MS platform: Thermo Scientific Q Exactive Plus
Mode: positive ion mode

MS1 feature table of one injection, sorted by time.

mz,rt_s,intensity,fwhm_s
707.4904,863,4.3e5,6
526.3940,864,2.1e6,3
876.6238,864,1.9e6,8
498.3627,864,7.7e5,9
520.3756,864,7.1e5,6
394.3158,864,6.1e5,2
426.3239,865,3.1e6,3
834.6135,865,3.0e6,3
428.8017,865,1.2e6,3
646.4147,865,1.1e6,3
417.8108,865,1.0e6,3
438.8158,865,4.9e5,7
482.3683,865,2.8e6,3
317.2062,865,6.2e5,3
242.2478,865,5.6e5,3
378.3212,866,3.8e6,3
602.3892,866,1.2e6,3
383.2767,866,8.1e5,3
123.0802,866,5.0e5,139
513.3869,867,9.6e5,10
447.3296,867,5.1e5,4
395.7979,867,5.1e5,3
795.5438,867,5.0e5,3
802.5515,867,4.4e5,6
438.3422,868,2.8e6,3
558.3630,869,1.5e6,3
751.5168,869,1.0e6,4
275.2580,869,9.1e5,3
297.2399,869,7.7e5,3
334.2949,869,7.2e5,3
420.2142,869,6.9e5,4
82.9502,869,4.5e5,2
563.3186,869,4.4e5,3
656.4933,869,6.7e5,4
707.4905,870,2.4e6,3
394.3160,870,9.9e5,3
452.3576,870,6.8e5,6
560.5008,870,6.6e5,5
696.4993,870,4.4e5,8
538.5183,871,1.0e6,17
540.4097,871,7.9e5,10
514.3367,872,1.3e6,3
470.3501,872,1.0e6,5
612.4672,872,9.8e5,4
519.2924,872,7.3e5,3
744.5457,872,4.5e5,4
663.4644,873,2.2e6,4
846.5772,873,6.4e5,6
385.3462,873,5.4e5,3
674.4861,873,5.3e5,9
326.3049,873,1.2e6,4
448.3369,873,1.0e6,5
568.4411,874,1.9e6,4
482.8600,874,1.6e6,9
493.8510,874,1.3e6,8
700.5191,874,1.1e6,3
597.4561,874,7.8e5,3
628.4619,874,7.3e5,5
311.1637,874,6.2e5,2
964.7121,874,5.5e5,10
520.3758,874,5.2e5,6
548.2995,875,3.5e6,4
531.2731,875,1.7e6,4
652.4729,875,7.0e5,8
834.6125,875,5.1e5,4
656.4931,876,1.8e6,3
584.4358,876,1.1e6,4
553.4300,876,1.1e6,4
790.5872,876,9.4e5,4
576.3310,876,6.2e5,3
499.3706,876,5.6e5,6
350.2897,876,4.7e5,3
630.4592,877,7.8e5,9
598.4879,877,5.4e5,4
612.4669,877,3.4e6,3
490.3653,877,2.1e6,8
746.5607,877,1.6e6,4
445.3667,877,1.2e6,4
311.2940,877,9.4e5,3
608.4464,877,8.0e5,9
492.8432,877,5.7e5,8
509.4037,878,1.9e6,3
540.4093,878,1.6e6,4
554.4614,878,7.7e5,3
723.5402,878,5.3e5,23
481.8521,878,4.5e5,7
702.5347,879,2.8e6,4
543.3960,879,4.7e5,4
256.2632,880,1.2e6,3
455.3447,880,8.1e5,6
465.3778,880,3.0e6,4
510.4354,880,1.5e6,4
527.3838,880,1.1e6,9
586.4332,880,9.6e5,9
663.4638,880,5.9e5,4
496.3833,881,1.5e6,3
564.4203,881,8.9e5,10
521.3835,881,8.3e5,4
619.4381,881,8.1e5,4
529.3705,881,6.7e5,4
129.9874,881,4.6e5,14
421.3517,882,3.3e6,3
466.4095,882,1.3e6,3
934.6653,882,1.1e6,7
467.8367,882,6.4e5,8
549.3961,882,4.8e5,6
476.3499,883,2.0e6,7
499.3706,883,1.3e6,3
478.8276,883,6.9e5,6
576.4157,883,5.3e5,4
584.4362,883,4.7e5,3
485.3441,884,1.3e6,3
452.3574,884,1.2e6,3
475.3421,884,6.5e5,6
804.6030,884,5.7e5,6
477.3572,884,1.6e6,5
399.3077,885,2.1e6,5
377.3258,885,1.5e6,6
540.4097,885,6.7e5,4
455.3449,886,1.8e6,3
409.1642,886,1.2e6,3
441.3183,886,1.0e6,3
496.3839,887,1.0e6,4
338.2688,888,6.8e5,3
464.3579,888,5.4e5,3
904.6191,888,4.7e5,5
452.3580,888,9.6e5,4
848.6297,888,6.8e5,4
381.2764,888,4.3e5,3
392.3370,889,7.9e5,4
804.6037,891,9.1e5,4
542.4072,891,6.2e5,12
760.5777,891,1.7e6,4
333.3000,892,1.4e6,4
350.3266,892,1.1e6,4
256.2636,892,4.7e5,3
355.2819,893,6.4e5,4
316.2848,893,2.5e6,2
716.5512,894,3.8e6,3
511.8812,895,7.7e5,10
522.8720,895,1.1e6,8
270.2790,895,5.8e5,3
677.4803,895,4.4e5,4
537.2852,896,5.1e5,3
519.3866,897,1.8e6,7
297.2787,897,1.3e6,3
633.4538,898,6.3e5,5
626.4830,899,5.4e5,4
659.4808,899,4.8e5,10
589.4279,900,1.1e6,4
556.4051,900,8.7e5,9
505.3708,900,3.6e6,8
504.3632,900,1.0e6,6
369.2974,900,8.1e5,3
507.8486,900,6.9e5,7
637.4677,900,5.3e5,10
496.8577,900,5.1e5,7
582.4569,901,8.1e5,3
545.4016,902,2.2e6,4
226.1801,902,5.9e5,3
313.2735,902,5.7e5,3
330.3001,902,5.0e5,2
538.4306,904,1.1e6,5
615.4547,904,6.2e5,11
129.9875,904,4.7e5,17
501.3756,904,3.0e6,4
593.4416,905,6.3e5,10
698.4984,905,5.7e5,7
494.4048,906,1.0e6,4
457.3498,907,1.5e6,5
450.3790,909,5.1e5,3
571.4287,909,4.3e5,9
308.2948,912,1.0e6,3
556.5295,915,8.3e5,6
413.3234,915,5.9e5,4
445.3671,916,3.3e6,3
384.3469,916,2.0e6,4
406.3288,916,1.8e6,3
463.3776,916,1.5e6,3
408.3681,916,9.6e5,5
338.3414,916,7.9e5,4
730.5664,917,5.3e5,4
549.4149,918,2.4e6,5
534.3916,918,1.5e6,3
548.4074,918,8.3e5,5
533.3840,918,5.7e5,3
686.5405,920,8.8e5,4
445.3672,921,1.1e6,4
512.5031,922,1.8e6,10
642.5142,922,1.4e6,3
598.4882,923,1.5e6,5
554.4622,926,1.7e6,4
510.4360,929,1.2e6,4
144.9821,929,6.2e5,13
563.4130,941,7.7e5,8
578.4363,942,7.8e5,11
284.2948,946,8.1e5,3
124.0869,955,5.8e5,2
391.2841,964,1.2e6,3
413.2660,964,4.6e5,3
124.0869,976,5.4e5,2
144.9821,1007,4.4e5,7
144.9822,1009,4.3e5,2
124.0869,1046,7.7e5,2
144.9822,1058,7.9e5,9
144.9822,1061,6.8e5,2
144.9822,1064,7.8e5,4
146.9803,1074,4.4e5,3
146.9803,1077,5.2e5,3
123.0803,1081,1.3e6,6
90.9765,1082,1.9e6,3
107.9668,1082,1.3e6,3
129.9876,1083,2.0e6,4
158.9638,1083,1.8e6,4
265.9625,1083,1.6e6,3
104.0706,1083,9.5e5,3
87.0442,1083,7.7e5,3
122.0964,1083,2.8e6,5
128.1070,1083,1.5e6,5
90.0913,1083,1.2e6,3
194.1175,1083,1.1e6,3
86.0602,1083,1.0e6,5
138.0912,1083,6.2e5,4
103.9554,1083,6.1e5,3
104.1069,1083,5.7e5,2
156.1384,1083,4.4e5,4
139.0501,1083,4.3e5,3
186.9808,1084,3.0e6,4
224.1280,1084,2.4e6,3
274.2739,1084,1.0e6,3
304.8940,1084,1.0e6,3
209.9459,1084,6.4e5,4
111.5217,1085,3.7e6,5
97.5142,1085,2.9e6,5
138.9951,1085,2.8e6,4
113.0165,1085,2.3e6,7
223.9881,1085,2.2e6,13
97.9686,1085,2.0e6,4
181.9880,1085,1.7e6,3
131.5333,1085,1.4e6,6
209.0127,1085,1.3e6,4
98.9611,1085,1.1e6,5
94.0449,1085,1.0e6,3
121.0230,1085,9.6e5,4
111.5188,1085,8.5e5,5
180.9896,1085,8.0e5,4
181.0142,1085,7.7e5,5
143.9807,1085,7.3e5,5
328.9148,1085,7.0e5,2
110.5203,1085,6.6e5,7
330.9154,1085,6.6e5,2
287.8883,1085,6.5e5,2
140.9614,1085,6.1e5,5
195.9931,1085,5.9e5,14
132.5310,1085,5.8e5,4
90.0082,1085,5.5e5,2
112.5178,1085,4.9e5,5
109.0222,1086,3.3e6,5
90.5067,1086,3.0e6,5
99.0135,1086,2.5e6,8
112.9666,1086,1.6e6,6
108.5173,1086,1.5e6,10
91.5044,1086,1.4e6,4
90.5257,1086,1.3e6,6
153.9931,1086,1.3e6,5
89.0082,1086,1.2e6,4
152.9947,1086,9.8e5,6
112.5194,1086,9.8e5,5
158.9859,1086,9.5e5,7
102.0337,1086,9.2e5,5
117.9593,1086,8.5e5,10
167.9862,1086,7.6e5,4
130.5215,1086,7.4e5,10
99.0121,1086,7.1e5,11
137.9872,1086,6.4e5,11
110.5184,1086,5.8e5,5
107.5171,1086,5.2e5,10
101.5086,1086,4.9e5,6
172.9561,1086,1.3e6,5
174.9531,1086,4.8e5,4
174.9566,1086,4.7e5,5
369.3510,1086,4.5e5,12
92.0367,1087,3.1e6,6
84.0808,1087,2.8e6,17
109.5151,1087,5.6e5,11
169.9771,1088,5.4e5,25
200.9952,1092,7.4e5,29
158.9611,1097,2.0e6,11
158.0026,1097,4.5e5,40
199.9874,1100,8.0e5,50
113.9634,1106,3.3e6,15
158.9611,1116,2.4e6,36
114.0911,1117,3.5e6,9
113.9635,1122,2.0e6,22
118.0860,1136,3.0e6,38
158.9611,1139,2.1e6,18
88.0756,1141,1.4e6,33
118.0860,1146,3.0e6,10
113.9635,1147,1.3e6,9
139.9819,1147,7.2e5,46
88.0756,1151,1.6e6,10
114.0911,1155,2.3e6,16
98.5118,1156,2.2e6,10
158.9611,1157,1.9e6,8
113.9635,1157,1.3e6,19
88.0756,1159,1.6e6,8
158.9611,1161,1.8e6,7
88.0756,1164,1.7e6,7
118.0860,1166,2.7e6,7
88.0756,1168,1.6e6,4
158.9611,1169,1.7e6,5
118.0860,1171,2.8e6,6
88.0756,1176,1.8e6,14
113.9635,1178,1.4e6,14
118.0860,1182,2.9e6,19
113.9635,1191,1.6e6,8
88.0756,1192,1.8e6,9
